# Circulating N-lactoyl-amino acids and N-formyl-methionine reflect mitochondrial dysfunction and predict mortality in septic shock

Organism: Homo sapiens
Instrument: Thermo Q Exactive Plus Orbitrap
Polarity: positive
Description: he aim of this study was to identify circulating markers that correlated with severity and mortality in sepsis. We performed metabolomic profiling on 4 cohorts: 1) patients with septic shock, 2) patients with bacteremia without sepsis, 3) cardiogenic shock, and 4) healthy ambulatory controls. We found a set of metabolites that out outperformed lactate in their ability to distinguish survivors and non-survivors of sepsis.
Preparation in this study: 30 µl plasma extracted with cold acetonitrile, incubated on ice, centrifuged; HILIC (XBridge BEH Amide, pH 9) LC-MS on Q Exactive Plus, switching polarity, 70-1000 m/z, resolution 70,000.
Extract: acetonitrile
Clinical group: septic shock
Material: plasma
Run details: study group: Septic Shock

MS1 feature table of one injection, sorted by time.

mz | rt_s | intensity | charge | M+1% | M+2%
147.122 | 489 | 8.7e4 | - | - | -
133.103 | 489 | 7.5e4 | - | - | -
130.159 | 489 | 6.8e4 | - | - | -
159.611 | 489 | 6.2e4 | - | - | -
373.180 | 489 | 5.5e4 | - | - | -
94.065 | 489 | 5.1e4 | - | - | -
144.102 | 490 | 3.5e5 | - | - | -
147.108 | 490 | 3.0e5 | - | - | -
162.126 | 490 | 2.7e5 | - | - | -
149.117 | 490 | 1.9e5 | - | - | -
97.076 | 490 | 1.2e5 | - | - | -
205.092 | 490 | 1.1e5 | - | - | -
143.118 | 490 | 9.0e4 | - | - | -
173.864 | 490 | 7.0e4 | - | - | -
147.093 | 490 | 5.5e4 | - | - | -
111.092 | 490 | 5.5e4 | - | - | -
186.107 | 490 | 4.2e4 | - | - | -
98.097 | 491 | 5.6e5 | 1 | 9 | 7
113.107 | 491 | 1.7e5 | - | - | -
147.121 | 491 | 1.2e5 | - | - | -
112.076 | 491 | 1.1e5 | - | - | -
129.102 | 492 | 9.2e5 | 1 | 7 | -
99.092 | 492 | 6.5e5 | 1 | 6 | -
128.071 | 492 | 5.4e5 | 1 | 8 | -
116.107 | 492 | 2.6e5 | - | - | -
85.065 | 492 | 1.9e5 | - | - | -
175.088 | 492 | 1.0e5 | - | - | -
279.203 | 492 | 8.4e4 | - | - | -
142.086 | 492 | 7.4e4 | - | - | -
303.069 | 492 | 7.1e4 | - | - | -
144.138 | 492 | 6.9e4 | - | - | -
175.150 | 492 | 6.3e4 | - | - | -
351.198 | 492 | 6.2e4 | - | - | -
178.127 | 492 | 5.8e4 | - | - | -
289.054 | 494 | 2.5e5 | - | - | -
175.042 | 494 | 2.3e5 | - | - | -
293.218 | 494 | 1.9e5 | - | - | -
311.035 | 494 | 1.9e5 | - | - | -
101.107 | 494 | 1.6e5 | - | - | -
337.182 | 494 | 1.3e5 | - | - | -
117.102 | 494 | 1.1e5 | - | - | -
375.138 | 494 | 1.1e5 | - | - | -
190.157 | 494 | 1.0e5 | - | - | -
527.252 | 494 | 9.9e4 | - | - | -
327.009 | 494 | 8.6e4 | - | - | -
536.079 | 494 | 8.5e4 | - | - | -
638.220 | 494 | 8.1e4 | 1 | 38 | -
479.123 | 494 | 7.7e4 | - | - | -
439.203 | 494 | 6.0e4 | - | - | -
161.060 | 494 | 4.9e4 | - | - | -
499.132 | 494 | 4.7e4 | - | - | -
660.203 | 494 | 4.6e4 | - | - | -
281.087 | 494 | 4.4e4 | - | - | -
117.074 | 495 | 5.9e5 | - | - | -
359.164 | 495 | 3.7e5 | 1 | 16 | -
114.066 | 495 | 3.7e5 | - | - | -
185.069 | 495 | 3.0e5 | - | - | -
207.051 | 495 | 2.6e5 | - | - | -
357.250 | 495 | 2.1e5 | 1 | 18 | -
260.197 | 495 | 1.2e5 | - | - | -
315.200 | 495 | 1.1e5 | - | - | -
345.149 | 495 | 8.8e4 | - | - | -
131.084 | 495 | 7.9e4 | - | - | -
477.150 | 495 | 6.8e4 | - | - | -
171.053 | 495 | 6.2e4 | - | - | -
82.065 | 495 | 6.1e4 | - | - | -
87.092 | 495 | 5.1e4 | - | - | -
241.070 | 495 | 4.7e4 | - | - | -
155.079 | 496 | 2.8e5 | - | - | -
179.128 | 496 | 2.5e5 | 2 | 15 | -
147.108 | 496 | 2.4e5 | - | - | -
492.115 | 496 | 1.4e5 | - | - | -
124.040 | 496 | 5.5e4 | - | - | -
457.141 | 496 | 5.2e4 | - | - | -
399.157 | 496 | 4.5e4 | - | - | -
116.066 | 497 | 5.5e4 | - | - | -
463.162 | 497 | 5.2e4 | - | - | -
70.065 | 498 | 4.5e5 | - | - | -
367.031 | 498 | 4.8e4 | - | - | -
134.094 | 500 | 7.9e4 | - | - | -
75.055 | 501 | 5.3e5 | - | - | -
110.071 | 501 | 3.0e5 | - | - | -
514.097 | 501 | 1.4e5 | 1 | 23 | -
239.106 | 501 | 5.4e4 | - | - | -
102.091 | 502 | 9.0e5 | - | - | -
74.097 | 502 | 2.6e5 | - | - | -
163.108 | 502 | 1.1e5 | - | - | -
231.069 | 502 | 1.1e5 | - | - | -
273.080 | 502 | 9.8e4 | - | - | -
99.067 | 502 | 9.2e4 | - | - | -
175.040 | 502 | 5.9e4 | - | - | -
126.091 | 502 | 5.7e4 | - | - | -
297.041 | 502 | 4.6e4 | - | - | -
144.982 | 503 | 2.8e5 | - | - | -
133.092 | 503 | 7.1e4 | - | - | -
116.067 | 503 | 6.4e4 | - | - | -
134.101 | 505 | 4.6e5 | - | - | -
175.199 | 506 | 4.3e4 | - | - | -
175.113 | 507 | 2.7e5 | - | - | -
132.077 | 508 | 9.7e4 | - | - | -
169.058 | 510 | 5.0e4 | - | - | -
309.166 | 510 | 4.8e4 | - | - | -
128.954 | 511 | 7.0e5 | - | - | -
137.071 | 511 | 1.9e5 | - | - | -
186.912 | 511 | 6.0e4 | - | - | -
176.142 | 514 | 1.1e5 | - | - | -
130.123 | 515 | 9.8e4 | - | - | -
197.126 | 515 | 6.2e4 | - | - | -
128.954 | 521 | 6.6e5 | - | - | -
298.188 | 529 | 1.7e5 | 1 | 14 | -
130.050 | 535 | 8.6e5 | - | - | -
128.954 | 535 | 6.2e5 | - | - | -
132.077 | 535 | 7.7e4 | - | - | -
471.977 | 535 | 6.2e4 | - | - | -
348.014 | 535 | 6.1e4 | - | - | -
347.013 | 541 | 3.4e5 | - | - | -
344.014 | 541 | 1.9e5 | - | - | -
159.149 | 541 | 1.8e5 | - | - | -
363.036 | 541 | 7.3e4 | - | - | -
176.103 | 541 | 4.9e4 | - | - | -
236.096 | 541 | 4.7e4 | - | - | -
198.037 | 541 | 4.3e4 | - | - | -
142.061 | 541 | 4.2e4 | - | - | -
405.947 | 543 | 1.1e5 | - | - | -
509.933 | 543 | 6.2e4 | - | - | -
315.065 | 543 | 5.6e4 | - | - | -
734.976 | 550 | 6.4e4 | - | - | -
365.996 | 550 | 5.6e4 | - | - | -
367.991 | 552 | 8.6e5 | 1 | 11 | 2
128.954 | 552 | 6.3e5 | - | - | -
235.093 | 552 | 5.0e5 | - | - | -
389.973 | 552 | 4.2e5 | 1 | 12 | -
177.087 | 552 | 3.1e5 | - | - | -
331.054 | 552 | 2.7e5 | - | - | -
465.969 | 552 | 1.7e5 | - | - | -
443.986 | 552 | 1.4e5 | - | - | -
487.951 | 552 | 1.4e5 | - | - | -
302.020 | 552 | 1.3e5 | - | - | -
383.965 | 552 | 1.2e5 | - | - | -
214.032 | 552 | 1.2e5 | - | - | -
324.002 | 552 | 8.6e4 | - | - | -
712.993 | 552 | 7.3e4 | 1 | 38 | -
708.038 | 552 | 4.5e4 | - | - | -
187.072 | 553 | 4.4e4 | - | - | -
132.077 | 555 | 6.5e4 | - | - | -
445.969 | 557 | 5.0e4 | - | - | -
104.071 | 567 | 4.2e5 | - | - | -
132.077 | 576 | 5.8e4 | - | - | -
128.954 | 580 | 6.9e5 | - | - | -
132.077 | 584 | 5.6e4 | - | - | -
128.954 | 590 | 7.4e5 | - | - | -
132.077 | 598 | 4.8e4 | - | - | -
339.038 | 608 | 9.4e4 | - | - | -
78.956 | 608 | 4.3e4 | - | - | -
128.954 | 615 | 7.8e5 | - | - | -
144.928 | 615 | 2.3e5 | - | - | -
154.061 | 615 | 4.7e4 | - | - | -
164.930 | 625 | 3.4e5 | - | - | -
168.946 | 625 | 5.8e4 | - | - | -
361.020 | 625 | 5.3e4 | - | - | -
128.954 | 649 | 7.7e5 | - | - | -
147.113 | 651 | 9.0e5 | - | - | -
242.908 | 659 | 7.3e4 | - | - | -
104.992 | 661 | 1.2e5 | - | - | -
236.899 | 661 | 5.6e4 | - | - | -
114.066 | 662 | 2.8e5 | 1 | 5 | -
300.892 | 675 | 9.1e4 | - | - | -
158.922 | 675 | 8.0e4 | - | - | -
340.884 | 675 | 5.3e4 | - | - | -
142.948 | 676 | 7.1e5 | - | - | -
220.926 | 676 | 3.1e5 | - | - | -
89.035 | 680 | 1.2e5 | - | - | -
262.907 | 682 | 1.2e5 | - | - | -
298.903 | 687 | 6.1e4 | - | - | -
147.113 | 693 | 4.9e5 | - | - | -
114.066 | 696 | 2.4e5 | - | - | -
114.066 | 712 | 2.4e5 | - | - | -
114.066 | 718 | 2.5e5 | - | - | -
188.176 | 743 | 6.2e4 | - | - | -
114.066 | 746 | 2.4e5 | - | - | -
118.086 | 768 | 1.1e6 | - | - | -
215.016 | 768 | 3.2e5 | - | - | -
156.077 | 770 | 3.9e5 | - | - | -
114.066 | 770 | 2.2e5 | - | - | -
118.086 | 775 | 1.1e6 | - | - | -
156.077 | 775 | 3.9e5 | - | - | -
119.086 | 775 | 1.8e5 | - | - | -
203.053 | 785 | 9.2e4 | - | - | -
209.073 | 791 | 4.4e4 | - | - | -
118.050 | 792 | 7.2e4 | - | - | -
108.045 | 792 | 4.7e4 | - | - | -
288.196 | 796 | 5.0e4 | - | - | -
198.944 | 800 | 2.2e5 | - | - | -
118.086 | 801 | 1.2e6 | - | - | -
230.990 | 808 | 4.7e4 | - | - | -
114.066 | 813 | 2.2e5 | - | - | -
126.055 | 813 | 1.1e5 | - | - | -
210.061 | 813 | 5.7e4 | - | - | -
103.050 | 813 | 4.9e4 | - | - | -
132.075 | 817 | 4.7e4 | - | - | -
